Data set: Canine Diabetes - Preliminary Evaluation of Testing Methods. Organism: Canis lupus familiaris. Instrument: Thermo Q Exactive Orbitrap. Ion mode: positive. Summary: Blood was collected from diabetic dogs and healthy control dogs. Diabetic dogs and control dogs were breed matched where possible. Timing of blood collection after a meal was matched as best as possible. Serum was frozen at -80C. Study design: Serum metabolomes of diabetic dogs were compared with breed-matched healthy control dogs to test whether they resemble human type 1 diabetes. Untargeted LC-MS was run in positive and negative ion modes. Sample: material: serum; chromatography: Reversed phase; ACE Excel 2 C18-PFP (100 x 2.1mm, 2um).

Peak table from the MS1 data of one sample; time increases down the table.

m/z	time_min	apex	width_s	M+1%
124.0868	13.28	1.2e6	24	-
110.9893	13.28	2.2e5	9	-
195.9930	13.28	6.3e5	134	-
429.3716	13.28	2.6e5	7	-
92.5031	13.28	2.2e5	11	-
116.5240	13.28	3.5e5	23	-
99.0138	13.28	1.8e5	25	-
111.0510	13.29	2.3e5	8	-
352.3073	13.29	2.3e5	3	22
91.0084	13.30	2.9e5	10	-
110.9902	13.30	2.1e5	1	-
89.0081	13.30	5.7e5	1	-
89.5066	13.31	1.4e6	1	-
302.3045	13.31	7.6e5	3	20
82.0221	13.31	2.2e5	14	-
546.3543	13.32	1.1e6	3	31
110.9886	13.32	2.1e5	6	-
313.6402	13.32	1.1e6	3	34
304.6539	13.32	8.9e5	3	34
314.6380	13.32	4.5e5	3	39
301.6410	13.32	1.8e5	3	-
70.0125	13.32	1.7e5	13	-
312.1419	13.33	1.7e5	3	-
592.3360	13.33	8.4e5	2	37
312.6402	13.33	4.4e5	3	33
92.5031	13.33	1.9e5	1	-
542.3207	13.34	2.7e5	4	30
308.2786	13.34	2.6e5	4	26
313.2342	13.34	2.1e5	4	19
291.2521	13.34	1.7e5	4	22
267.1711	13.35	2.9e5	2	19
295.6473	13.35	2.8e5	3	-
267.6455	13.35	2.2e5	3	33
518.3206	13.36	1.3e6	3	25
297.1458	13.36	1.2e6	3	28
288.1593	13.36	9.2e5	3	29
317.6589	13.36	4.6e5	4	30
318.6567	13.36	2.2e5	3	19
184.0731	13.36	2.1e5	4	-
298.1434	13.37	4.9e5	3	32
296.1458	13.37	5.8e5	3	33
89.0081	13.37	5.1e5	1	-
370.2940	13.37	9.4e5	3	22
504.3074	13.37	2.2e5	3	29
89.5066	13.38	1.4e6	2	-
258.2783	13.38	1.9e5	3	-
167.0699	13.38	1.1e6	2	9
92.5031	13.39	2.2e5	4	-
118.0279	13.41	1.9e5	24	-
110.9892	13.41	2.2e5	6	-
429.3717	13.41	2.2e5	4	-
91.0084	13.42	3.1e5	9	-
89.5066	13.43	1.4e6	5	-
296.6349	13.43	2.5e5	3	-
92.5031	13.43	2.1e5	5	-
396.3309	13.43	1.9e5	3	25
223.9877	13.45	4.3e5	137	-
480.3076	13.45	3.0e5	3	-
292.6540	13.45	7.9e5	3	33
301.6404	13.46	1.3e6	3	32
568.3362	13.46	7.1e5	3	35
302.6380	13.46	4.9e5	3	35
300.6405	13.46	4.2e5	3	32
89.0081	13.47	5.9e5	5	-
300.1419	13.47	2.1e5	3	-
89.5066	13.48	1.3e6	1	-
352.3057	13.49	8.8e5	2	23
214.2524	13.49	8.1e5	3	17
335.2781	13.49	4.1e5	2	20
572.3329	13.49	2.7e5	3	33
110.9895	13.49	2.2e5	11	-
165.1131	13.49	1.7e5	25	-
357.2602	13.50	4.3e5	2	21
92.5031	13.50	2.4e5	1	-
89.5066	13.51	1.3e6	8	-
149.0231	13.53	3.0e5	2	7
167.0335	13.53	2.9e5	2	-
104.1068	13.53	7.6e5	7	-
279.1584	13.53	4.8e5	3	21
81.5204	13.54	8.8e5	2	-
515.8142	13.54	3.4e5	3	-
318.6568	13.54	1.2e6	5	35
267.6458	13.54	8.2e5	5	-
295.6474	13.54	7.8e5	5	-
120.0254	13.54	6.5e5	5	-
313.2341	13.54	4.1e5	3	-
525.7994	13.54	4.0e5	3	52
316.6593	13.54	3.6e5	4	36
523.7993	13.54	2.5e5	3	-
308.6726	13.54	2.5e5	3	-
771.9669	13.54	2.3e5	3	85
298.1435	13.54	9.4e5	6	-
308.2786	13.54	7.3e5	3	-
291.2522	13.54	6.1e5	3	18
297.1648	13.54	3.6e5	3	-
74.0600	13.54	3.2e5	94	-
316.1601	13.54	1.8e5	4	-
307.1490	13.55	6.1e5	3	33
276.6518	13.55	2.2e5	3	30
519.3239	13.55	1.1e6	5	-
515.3115	13.55	6.9e5	3	16
523.2993	13.55	4.6e5	3	-
522.7987	13.55	2.4e5	3	-
268.1475	13.55	2.4e5	5	-
299.1429	13.55	2.0e5	5	41
84.0574	13.55	2.0e5	2	-
478.3311	13.55	1.8e5	2	-
298.6449	13.56	3.3e5	5	-
121.0231	13.56	3.3e5	4	-
290.6383	13.57	2.1e5	4	-
570.3539	13.57	3.1e5	3	34
310.1538	13.57	1.7e5	3	41
89.0081	13.58	5.1e5	3	-
288.6408	13.58	2.1e5	3	32
280.6543	13.58	2.8e5	4	38
92.5031	13.58	1.7e5	1	-
111.0526	13.58	1.7e5	2	-
199.1688	13.58	6.1e5	3	12
289.6405	13.58	5.7e5	3	27
530.3221	13.58	1.9e5	2	32
81.5204	13.59	1.3e6	2	-
444.3077	13.59	2.5e5	2	21
91.0084	13.61	2.3e5	6	-
89.0081	13.62	5.4e5	2	-
289.1294	13.62	1.8e5	3	-
247.2260	13.63	3.2e5	2	14
92.5031	13.63	2.8e5	8	-
269.2081	13.63	2.9e5	3	17
97.5144	13.63	2.0e5	58	-
111.5188	13.64	5.9e5	22	-
89.0081	13.65	6.2e5	1	-
89.5066	13.65	1.3e6	2	-
94.0450	13.65	4.6e5	9	-
429.3717	13.65	2.2e5	4	-
110.9878	13.65	2.3e5	3	-
140.0679	13.66	6.8e5	6	6
91.0084	13.67	2.9e5	5	-
110.9900	13.67	2.2e5	8	-
170.0961	13.67	6.4e5	2	19
89.0081	13.67	6.0e5	4	-
301.6404	13.67	2.6e5	3	44
568.3360	13.68	1.9e5	3	31
281.2467	13.69	6.2e5	2	20
572.3698	13.69	3.3e5	3	37
299.2572	13.69	4.5e5	2	20
91.0083	13.71	2.2e5	2	-
92.5031	13.72	1.8e5	2	-
530.3236	13.73	1.7e5	3	-
311.1512	13.73	9.4e5	4	-
104.1068	13.73	8.3e5	6	-
288.1419	13.73	7.3e5	4	-
301.1672	13.73	4.5e5	3	35
550.3139	13.73	7.6e5	3	56
291.6373	13.73	2.5e5	4	27
549.3135	13.73	2.2e5	3	53
541.3277	13.74	2.6e5	3	62
120.0253	13.74	5.5e5	4	-
311.6527	13.75	3.1e5	4	-
89.5065	13.75	1.0e6	2	-
480.3070	13.76	2.2e5	3	26
121.0231	13.76	1.9e5	5	-
91.0083	13.76	2.3e5	2	-
125.5294	13.77	2.0e5	71	-
92.5031	13.77	2.2e5	2	-
89.5066	13.78	1.2e6	1	-
482.3596	13.78	5.9e5	5	33
81.5204	13.78	1.3e6	5	-
279.1009	13.78	4.2e5	2	21
89.0081	13.78	6.0e5	5	-
92.5031	13.79	2.4e5	2	-
91.0083	13.81	2.9e5	3	-
89.5066	13.81	1.2e6	2	-
89.0081	13.82	5.9e5	2	-
91.0084	13.82	3.0e5	3	-
314.6480	13.82	2.4e5	3	38
81.5204	13.82	1.4e6	1	-
116.5240	13.82	2.8e5	35	-
111.0528	13.82	2.1e5	3	-
204.1378	13.83	5.5e5	2	15
92.5030	13.83	2.5e5	1	-
480.3435	13.83	2.5e5	4	29
89.0081	13.84	6.1e5	2	-
610.3701	13.85	2.2e5	3	34
81.5204	13.86	1.2e6	2	-
94.0451	13.87	4.0e5	28	-
81.5204	13.88	1.2e6	3	-
445.2550	13.88	2.8e5	2	24
91.0083	13.88	2.6e5	1	-
389.1106	13.89	3.1e5	3	34
411.0925	13.89	2.7e5	3	37
304.1536	13.89	1.8e5	4	37
209.1531	13.90	5.9e5	2	14
92.5031	13.90	2.9e5	8	-
89.0081	13.90	6.1e5	4	-
532.3361	13.90	1.8e5	4	29
140.0679	13.91	6.2e5	23	7
81.5204	13.92	1.1e6	1	-
89.0081	13.93	6.3e5	2	-
468.3073	13.94	3.9e5	3	-
89.5066	13.95	1.3e6	2	-
